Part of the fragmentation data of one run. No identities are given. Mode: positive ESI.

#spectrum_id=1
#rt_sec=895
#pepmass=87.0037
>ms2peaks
80.0126;87
84.1157;64
85.0040;220
87.0031;999
//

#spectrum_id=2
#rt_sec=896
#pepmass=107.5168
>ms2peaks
86.0070;420
87.0042;306
88.9543;180
89.9620;193
93.0190;999
95.0107;340
96.0065;360
97.0040;153
97.9539;406
98.0141;193
104.9976;206
//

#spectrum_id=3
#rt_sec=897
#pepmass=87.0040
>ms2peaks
77.9974;29
78.9992;6
84.0171;5
84.9588;45
87.0040;999
//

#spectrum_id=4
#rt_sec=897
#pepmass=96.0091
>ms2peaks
78.0011;37
85.9300;34
86.0072;433
87.0038;973
87.0745;30
88.9524;89
89.9600;37
90.9468;76
93.0164;34
93.9537;57
96.0089;999
//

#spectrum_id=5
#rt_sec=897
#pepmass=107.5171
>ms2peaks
77.9980;69
79.9425;35
81.9372;78
86.0060;204
87.0036;999
88.9511;39
90.9480;313
93.0208;40
95.0113;173
96.0093;485
97.9508;62
99.9474;398
100.9428;72
105.0150;58
//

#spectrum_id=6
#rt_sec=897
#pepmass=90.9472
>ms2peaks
77.9984;95
87.0038;999
90.9473;129
//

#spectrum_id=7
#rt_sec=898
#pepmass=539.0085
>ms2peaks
120.0587;110
129.9908;104
149.9560;120
175.9895;285
179.0505;89
224.8961;86
247.9388;159
296.8889;101
321.9264;126
342.9134;110
349.1680;104
396.2639;92
450.2600;156
451.4981;101
453.9407;104
463.3374;175
467.8106;129
470.9707;120
478.7258;92
481.1391;92
482.7261;104
489.4919;172
490.9714;89
492.2698;104
492.7389;144
493.1167;175
498.4908;509
498.6683;101
498.9909;126
499.4926;138
507.4992;999
507.9955;202
516.5217;153
519.3879;116
526.9706;101
531.6161;110
//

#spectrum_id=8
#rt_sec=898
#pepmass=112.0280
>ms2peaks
77.9991;63
87.0039;999
88.0040;41
90.9474;141
96.0090;480
97.0096;91
99.0123;177
99.9476;101
100.9432;32
105.0149;58
106.0147;30
//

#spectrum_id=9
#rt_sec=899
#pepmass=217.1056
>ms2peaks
107.9523;41
108.9566;35
112.0437;35
113.9683;44
118.9670;41
131.9313;44
131.9725;32
132.9675;37
134.9558;67
141.8850;46
150.9659;41
151.9791;43
154.9975;46
156.9763;34
159.9681;32
164.9945;32
168.9612;46
174.9569;35
176.9582;46
177.0101;54
178.9200;50
178.9431;57
181.1225;34
182.9356;32
191.9907;58
193.9514;34
194.0077;44
194.8696;49
194.9784;35
196.9573;122
198.8704;44
199.9457;57
208.0834;67
215.0872;142
215.1221;63
217.1031;999
//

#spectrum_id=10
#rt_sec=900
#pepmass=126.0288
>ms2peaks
79.0162;100
84.9584;999
88.9313;56
89.9257;50
93.0215;85
100.0739;65
100.9488;50
101.9358;124
102.9475;56
102.9677;68
103.9735;77
104.9990;68
105.0330;133
105.9996;168
106.9615;82
112.9793;77
114.9611;136
115.9643;586
116.9725;696
117.0316;94
117.9439;80
118.9681;62
120.9824;80
122.0228;82
122.0423;91
123.0206;124
124.0398;139
124.0871;233
//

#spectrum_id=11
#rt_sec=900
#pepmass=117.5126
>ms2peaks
74.9395;224
88.9310;245
88.9533;235
89.9328;265
90.9477;999
93.0198;347
97.9450;235
97.9692;805
99.9648;224
104.0139;897
105.9328;428
107.0209;326
108.0011;306
108.9510;224
112.9985;336
113.0342;316
113.9644;540
114.0039;397
114.9568;245
114.9680;245
115.9422;999
115.9641;979
//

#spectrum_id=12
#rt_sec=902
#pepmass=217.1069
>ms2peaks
79.0222;27
90.9031;75
94.9016;41
99.0678;40
128.8675;49
131.9768;25
132.9637;89
133.9272;76
134.9592;64
142.9615;48
146.9055;35
148.9489;30
149.9414;30
150.9542;40
151.9405;56
152.9688;37
159.0097;43
167.0215;32
168.9498;32
169.9655;25
170.9370;56
173.9486;38
177.9780;46
178.9431;49
178.9957;33
181.9683;25
185.0372;56
186.8922;33
190.8764;38
194.9412;21
195.9652;32
196.9588;41
200.1139;53
212.9509;41
215.0918;156
217.1062;999
//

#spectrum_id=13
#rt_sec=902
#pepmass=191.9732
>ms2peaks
77.0403;35
80.0613;71
82.0977;51
89.9416;39
90.9039;39
90.9495;92
95.0484;42
100.9410;51
105.9626;50
107.0470;48
116.9661;67
118.0896;61
118.9745;87
121.9671;48
123.9755;39
134.9798;56
135.0450;56
136.9568;39
142.9771;50
147.0656;45
148.9903;178
149.9395;71
149.9631;47
158.9810;50
160.9919;58
162.9905;104
163.9851;55
164.9865;999
165.9854;43
166.9940;50
168.9481;71
168.9767;42
172.0913;40
174.9800;82
180.9309;43
190.0941;39
//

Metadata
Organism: Mus musculus
Instrument: maXis
Study: CalTech murine model autism study
